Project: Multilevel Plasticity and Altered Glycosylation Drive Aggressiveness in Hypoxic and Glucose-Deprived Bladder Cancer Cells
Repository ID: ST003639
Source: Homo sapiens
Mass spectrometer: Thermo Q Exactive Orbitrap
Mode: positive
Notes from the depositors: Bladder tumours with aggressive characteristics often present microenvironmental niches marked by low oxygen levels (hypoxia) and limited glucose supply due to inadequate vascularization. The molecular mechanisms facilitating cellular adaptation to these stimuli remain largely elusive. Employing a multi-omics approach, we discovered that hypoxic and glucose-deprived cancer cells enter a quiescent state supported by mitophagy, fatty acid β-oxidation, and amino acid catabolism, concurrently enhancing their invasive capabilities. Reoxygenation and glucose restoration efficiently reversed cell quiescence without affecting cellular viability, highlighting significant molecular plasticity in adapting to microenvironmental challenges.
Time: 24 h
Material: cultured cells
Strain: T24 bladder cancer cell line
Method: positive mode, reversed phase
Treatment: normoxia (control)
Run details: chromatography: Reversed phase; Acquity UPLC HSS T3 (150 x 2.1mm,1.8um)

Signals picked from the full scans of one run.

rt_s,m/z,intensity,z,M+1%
327,557.1913,8.6e4,-,-
327,262.1252,8.1e4,-,-
327,297.5638,7.3e4,-,-
327,319.1512,7.2e4,-,-
327,530.1725,6.5e4,-,-
328,302.1037,2.3e5,-,-
328,624.1525,1.1e5,-,-
328,190.1589,6.2e4,-,-
328,83.0862,5.8e4,-,-
330,125.9910,6.6e4,-,-
330,125.9492,5.5e4,-,-
331,272.2218,2.0e5,-,-
331,136.0165,1.5e5,-,-
331,254.2113,1.5e5,-,-
331,206.1175,5.7e4,-,-
332,113.9683,1.2e5,-,-
332,144.0235,6.1e4,-,-
332,192.9763,6.1e4,-,-
333,207.1744,1.9e5,-,-
333,124.0438,1.7e5,-,-
333,223.1691,1.1e5,-,-
335,136.0638,1.6e5,-,-
335,498.4596,7.2e4,-,-
335,170.1175,5.9e4,-,-
335,183.0514,5.8e4,-,-
336,113.9702,9.5e4,-,-
336,112.0066,8.3e4,-,-
336,108.0009,5.8e4,-,-
336,169.9976,5.4e4,-,-
336,167.0704,5.3e4,-,-
337,110.0164,6.3e4,-,-
337,74.5313,6.1e4,-,-
339,266.2323,2.8e5,-,-
339,115.1120,2.4e5,-,-
339,224.0116,1.3e5,-,-
339,287.1615,1.2e5,-,-
339,154.9847,1.2e5,-,-
339,113.9317,1.2e5,-,-
339,113.9605,1.1e5,-,-
339,117.0912,1.0e5,-,-
339,109.9898,8.3e4,-,-
339,215.9933,6.9e4,-,-
339,298.9251,6.4e4,-,-
339,416.8493,6.2e4,-,-
339,149.0598,6.1e4,-,-
339,333.1578,5.7e4,-,-
339,71.9409,5.4e4,-,-
340,255.2140,9.2e4,-,-
340,329.9328,8.7e4,-,-
340,158.9612,8.3e4,-,-
340,610.1829,6.4e4,-,-
340,182.9768,5.7e4,-,-
341,90.0090,2.3e5,-,-
341,84.0120,9.6e4,-,-
341,125.9815,6.9e4,-,-
341,214.0398,6.4e4,-,-
341,249.1848,6.2e4,-,-
341,288.9063,6.1e4,-,-
342,163.9906,1.4e5,-,-
342,83.5177,1.1e5,-,-
342,153.0109,1.1e5,-,-
342,153.9983,7.6e4,-,-
342,276.8964,6.1e4,-,-
342,179.1430,5.0e4,-,-
344,258.8968,6.8e4,-,-
345,258.2790,2.6e5,-,-
345,98.5156,8.5e4,-,-
345,205.9717,7.0e4,-,-
345,318.8863,6.6e4,-,-
345,321.8986,6.6e4,-,-
345,213.9829,6.5e4,-,-
345,185.1144,6.1e4,-,-
345,146.0385,5.9e4,-,-
345,140.4882,5.3e4,-,-
346,171.1379,2.3e5,-,-
346,299.1827,1.0e5,-,-
346,111.0098,7.8e4,-,-
346,141.1272,6.2e4,-,-
346,168.1244,4.5e4,-,-
347,317.1147,2.6e5,-,-
347,108.0448,6.8e4,-,-
347,277.2008,6.4e4,-,-
347,167.9819,6.2e4,-,-
347,160.9868,5.4e4,-,-
347,445.1197,5.1e4,-,-
347,89.0603,5.0e4,-,-
349,136.0163,1.4e5,-,-
349,102.5330,1.2e5,-,-
349,177.0911,8.0e4,-,-
349,219.9724,5.3e4,-,-
349,172.1524,4.8e4,-,-
350,196.0168,2.6e5,-,-
350,265.1221,2.1e5,-,-
350,280.0974,9.9e4,-,-
350,113.9323,9.6e4,-,-
350,164.1070,7.2e4,-,-
350,370.0258,7.1e4,-,-
350,98.0718,6.3e4,-,-
350,224.0956,5.7e4,-,-
351,154.9391,1.1e5,-,-
351,241.0681,5.8e4,-,-
351,143.0107,5.7e4,-,-
351,83.0861,5.0e4,-,-
351,165.0509,4.9e4,-,-
353,181.0284,1.3e5,-,-
353,240.0677,7.0e4,-,-
353,225.1094,7.0e4,-,-
353,121.9663,6.3e4,-,-
353,91.0250,6.0e4,-,-
353,99.0445,5.3e4,-,-
353,131.0857,5.0e4,-,-
353,170.1538,4.9e4,-,-
354,91.0281,3.5e5,-,-
354,126.0054,9.0e4,-,-
354,308.1852,7.2e4,-,-
354,113.9605,7.2e4,-,-
354,103.9559,6.4e4,-,-
354,125.9911,6.2e4,-,-
354,416.8493,6.2e4,-,-
354,199.9989,5.4e4,-,-
354,232.9282,5.0e4,-,-
354,82.0197,4.6e4,-,-
355,90.0090,2.2e5,-,-
355,155.0416,1.0e5,-,-
355,140.4881,7.8e4,-,-
355,186.1853,6.1e4,-,-
355,124.0759,5.9e4,-,-
356,497.4560,2.5e5,1,35
356,115.9643,2.1e5,-,-
356,96.9724,1.8e5,-,-
356,205.0171,1.1e5,-,-
356,136.0048,1.0e5,-,-
356,113.9509,7.5e4,-,-
356,288.9063,7.2e4,-,-
356,71.9526,6.2e4,-,-
356,173.1729,5.7e4,-,-
356,183.1379,5.0e4,-,-
356,162.0995,4.7e4,-,-
358,153.0328,2.7e5,-,-
358,198.1850,6.4e4,-,-
358,129.1274,5.6e4,-,-
358,173.9294,5.1e4,-,-
359,98.5157,9.0e4,-,-
359,105.0339,7.0e4,-,-
359,250.1777,5.5e4,-,-
359,261.8875,5.0e4,-,-
360,300.2894,3.0e5,1,18
360,200.9957,2.2e5,-,-
360,282.2789,1.1e5,-,-
360,211.1691,7.9e4,-,-
360,134.0634,5.9e4,-,-
362,100.0148,8.5e4,-,-
362,149.9528,6.9e4,-,-
362,125.9488,6.8e4,-,-
362,139.0753,6.8e4,-,-
362,195.1743,6.7e4,-,-
362,71.9409,4.8e4,-,-
363,171.0056,1.6e5,-,-
363,166.0225,1.2e5,-,-
363,136.0381,1.1e5,-,-
363,253.1797,7.6e4,-,-
363,127.9822,7.1e4,-,-
363,170.1175,6.4e4,-,-
363,113.9767,6.3e4,-,-
364,190.0498,3.5e5,-,-
364,155.5285,3.2e5,-,-
364,163.5147,2.3e5,-,-
364,158.0363,1.6e5,-,-
364,348.0752,1.6e5,-,-
364,164.0631,1.6e5,-,-
364,179.5396,1.5e5,-,-
364,144.0207,1.4e5,-,-
364,192.5653,1.3e5,-,-
364,147.5398,1.3e5,-,-
364,452.9786,1.1e5,-,-
364,181.0571,1.1e5,-,-
364,322.0239,9.7e4,-,-
364,156.1383,7.1e4,-,-
364,246.0072,6.7e4,-,-
364,125.9911,6.2e4,-,-
364,169.9977,6.0e4,-,-
364,166.0644,5.3e4,-,-
364,102.0378,5.0e4,-,-
365,316.3208,1.3e5,-,-
365,243.0836,1.1e5,-,-
365,90.0919,9.6e4,-,-
365,110.0604,7.7e4,-,-
365,140.4882,6.0e4,-,-
367,136.0643,1.6e5,-,-
367,149.0153,6.2e4,-,-
367,180.0808,5.6e4,-,-
367,168.1243,5.5e4,-,-
368,152.0387,9.1e4,-,-
368,239.1641,8.5e4,-,-
368,289.9267,6.5e4,-,-
369,95.0444,2.8e5,-,-
369,209.1535,1.7e5,-,-
369,415.2112,1.2e5,-,-
369,232.9674,1.1e5,-,-
369,81.0535,5.0e4,-,-
